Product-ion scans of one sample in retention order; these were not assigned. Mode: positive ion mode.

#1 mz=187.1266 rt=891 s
(59.9911,17)
(83.0865,168)
(88.0225,999)
(104.9928,34)
(105.0488,58)
(105.9692,13)
(128.9544,24)
(130.9390,61)
(142.0692,33)
(163.0184,24)
(181.0298,23)
(187.1272,954)

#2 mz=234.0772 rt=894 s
(57.0711,33)
(75.9188,29)
(88.0222,34)
(100.1089,40)
(112.0743,237)
(128.9541,442)
(144.9935,889)
(234.0779,999)

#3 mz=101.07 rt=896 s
(55.0554,122)
(56.0506,14)
(58.0662,18)
(59.0615,999)
(60.0159,12)
(60.0455,23)
(72.0818,23)
(74.0610,32)
(74.0974,79)
(83.0865,188)
(84.0899,25)
(101.0721,53)

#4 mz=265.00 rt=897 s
(83.0681,11)
(104.0852,13)
(142.1735,13)
(151.0931,13)
(196.9659,18)
(223.9778,444)
(237.9961,13)
(241.9884,999)
(242.9911,13)
(256.0040,340)

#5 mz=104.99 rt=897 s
(58.0662,292)
(60.0819,999)
(70.0662,882)
(88.0767,999)

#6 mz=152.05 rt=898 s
(58.0662,138)
(59.0741,160)
(102.0929,9)
(152.0479,999)

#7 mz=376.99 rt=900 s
(97.1304,17)
(286.9990,580)
(288.0008,30)
(316.9729,36)
(330.9892,588)
(376.9948,999)

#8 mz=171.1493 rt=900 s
(55.0553,11)
(55.0801,7)
(72.0454,250)
(78.0662,6)
(79.0992,7)
(83.0865,56)
(84.0315,7)
(89.0719,548)
(90.0755,10)
(93.0586,8)
(137.1381,7)
(171.1499,999)

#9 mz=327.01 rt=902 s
(88.9506,21)
(98.9850,999)
(174.9930,463)
(251.0010,168)

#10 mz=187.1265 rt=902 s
(57.0711,26)
(59.9911,11)
(83.0865,161)
(88.0225,999)
(104.9932,22)
(105.0488,23)
(114.9621,15)
(130.9390,27)
(142.0694,62)
(163.0190,27)
(187.1270,977)

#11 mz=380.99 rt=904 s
(90.9604,17)
(289.9983,26)
(290.9951,346)
(310.2986,24)
(320.2077,21)
(333.9864,30)
(334.9852,620)
(352.8466,23)
(380.9908,999)

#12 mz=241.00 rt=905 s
(89.1195,92)
(213.9933,999)
(223.9779,585)
(232.0044,707)

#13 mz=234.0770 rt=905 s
(88.0228,11)
(112.0740,250)
(144.9936,982)
(145.9968,12)
(163.0041,21)
(179.1071,15)
(234.0778,999)

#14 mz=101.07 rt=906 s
(55.0554,110)
(56.0505,14)
(59.0615,999)
(60.0455,30)
(65.8849,13)
(74.0611,64)
(74.0975,87)
(83.0865,252)
(84.0900,30)
(101.0719,34)

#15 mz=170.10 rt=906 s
(63.0669,16)
(72.0454,335)
(83.0866,92)
(89.0719,676)
(93.0583,19)
(114.9621,23)
(170.0970,999)

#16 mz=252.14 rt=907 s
(59.0502,49)
(69.0344,63)
(98.9850,999)
(104.1077,452)
(132.1027,45)
(162.9648,199)
(174.9929,47)
(182.1793,42)
(223.9777,147)
(241.9882,364)

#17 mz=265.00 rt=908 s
(139.0316,12)
(195.9649,12)
(223.9778,446)
(241.9883,999)
(247.0829,13)
(256.0041,328)

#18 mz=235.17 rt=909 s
(57.0708,20)
(86.9516,18)
(112.0739,100)
(144.9936,301)
(145.9967,25)
(179.1068,42)
(235.1700,999)

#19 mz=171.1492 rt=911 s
(55.0554,7)
(55.9607,6)
(72.0455,241)
(83.0865,52)
(89.0719,565)
(94.8757,6)
(114.9620,12)
(125.1070,7)
(131.1617,7)
(138.1532,6)
(171.1499,999)

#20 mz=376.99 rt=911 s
(98.9656,21)
(225.2461,22)
(286.9991,629)
(316.9740,49)
(330.9887,618)
(335.1306,26)
(340.1740,25)
(376.9951,999)

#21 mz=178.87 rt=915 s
(63.0076,11)
(88.0224,132)
(93.9887,10)
(110.0557,10)
(178.8740,999)

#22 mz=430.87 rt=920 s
(136.9408,999)
(150.0435,11)
(176.8765,82)
(178.8745,28)
(201.1440,12)
(234.9181,881)
(235.9209,17)
(258.7676,11)
(328.0185,12)
(332.8955,192)

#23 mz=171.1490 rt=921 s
(66.9111,6)
(72.0454,242)
(83.0865,54)
(89.0719,550)
(93.0582,8)
(171.1499,999)

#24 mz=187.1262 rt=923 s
(51.9217,15)
(83.0865,164)
(88.0225,999)
(101.0599,16)
(105.0492,27)
(109.9326,17)
(130.9391,28)
(142.0684,21)
(177.0995,18)
(187.1270,866)

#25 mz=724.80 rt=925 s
(136.9407,649)
(176.8761,46)
(178.8735,15)
(212.8828,12)
(234.9180,999)
(235.9202,15)
(294.2025,11)
(331.2480,11)
(332.8166,16)
(332.8950,612)
(430.8728,101)
(528.8500,272)
(532.6176,10)
(539.0121,12)
(626.8251,21)

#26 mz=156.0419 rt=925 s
(74.0974,128)
(95.0612,13)
(130.0634,120)
(156.0427,999)

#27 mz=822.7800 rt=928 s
(136.9406,562)
(142.9874,10)
(234.9180,999)
(268.1178,14)
(274.8126,11)
(332.8951,781)
(354.8188,13)
(430.8721,131)
(528.8516,398)
(529.8507,20)
(626.8260,104)
(705.2637,13)

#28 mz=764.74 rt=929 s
(136.9407,19)
(176.8759,999)
(234.9183,17)
(372.8301,219)
(470.8076,104)
(568.7861,99)
(667.7510,10)

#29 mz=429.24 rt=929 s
(71.0545,39)
(74.8898,38)
(136.9406,993)
(157.9571,42)
(170.1898,42)
(176.8763,328)
(232.8120,56)
(234.9180,903)
(330.8226,53)
(332.8942,204)
(367.7235,49)
(429.2417,999)

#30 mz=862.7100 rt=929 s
(136.9405,50)
(176.8761,999)
(234.9183,29)
(332.8954,18)
(372.8309,364)
(386.9522,14)
(470.8085,131)
(552.2342,14)
(568.7845,100)
(666.7648,111)
(764.7350,17)
(851.5467,13)

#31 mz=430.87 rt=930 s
(136.9408,999)
(137.9439,12)
(234.9182,754)
(235.9214,23)
(332.8953,147)

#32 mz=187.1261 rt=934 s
(57.0708,24)
(58.9580,18)
(59.9779,17)
(83.0865,144)
(88.0225,937)
(89.0259,24)
(105.0487,30)
(130.9392,103)
(142.0692,37)
(163.0187,20)
(187.1272,999)

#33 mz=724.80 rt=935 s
(136.9408,702)
(176.8766,31)
(234.9181,999)
(332.8954,607)
(333.8975,18)
(430.8727,111)
(528.8507,253)
(626.8228,15)

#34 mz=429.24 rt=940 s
(65.0867,48)
(86.0383,45)
(136.9407,705)
(150.9828,66)
(176.8757,775)
(234.9181,838)
(255.1035,57)
(330.8219,69)
(332.8946,77)
(429.2420,999)

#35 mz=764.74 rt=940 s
(136.9411,44)
(176.8759,999)
(212.8831,12)
(234.9178,11)
(372.8304,252)
(470.8089,126)
(560.5994,13)
(568.7854,127)
(651.5341,13)
(654.3148,11)
(661.9880,13)
(666.7623,18)

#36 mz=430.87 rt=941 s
(136.9406,999)
(176.8762,18)
(178.8743,15)
(234.9179,765)
(332.8950,154)

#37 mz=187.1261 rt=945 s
(83.0865,153)
(88.0225,999)
(105.0489,18)
(130.9393,74)
(142.0691,41)
(147.9961,18)
(187.1271,904)

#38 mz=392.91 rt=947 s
(57.0710,68)
(69.9924,46)
(71.0865,201)
(72.0894,54)
(122.0681,50)
(136.9408,960)
(149.0242,904)
(150.0277,447)
(167.0344,287)
(168.0380,69)
(279.1640,59)
(294.9305,999)
(303.1484,64)
(318.2443,57)
(349.3122,62)
(392.9073,89)

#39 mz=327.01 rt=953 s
(51.9928,44)
(57.0085,33)
(86.8735,40)
(98.9850,999)
(112.8950,47)
(174.9931,551)
(183.8224,42)
(251.0011,202)

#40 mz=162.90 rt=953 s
(53.9543,50)
(71.0406,51)
(105.0342,403)
(162.8998,999)

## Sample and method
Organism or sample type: Mesorhizobium_sp
Acquired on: Q Exactive
Study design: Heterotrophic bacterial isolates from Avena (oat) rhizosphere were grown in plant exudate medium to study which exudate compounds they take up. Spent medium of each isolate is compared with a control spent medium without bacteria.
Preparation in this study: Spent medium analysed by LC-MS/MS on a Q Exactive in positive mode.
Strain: URHA0056
Material: spent medium
Method: Q Exactive, positive mode, LC-MS/MS
Treatment: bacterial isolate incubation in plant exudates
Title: Avena isolates exudates uptake
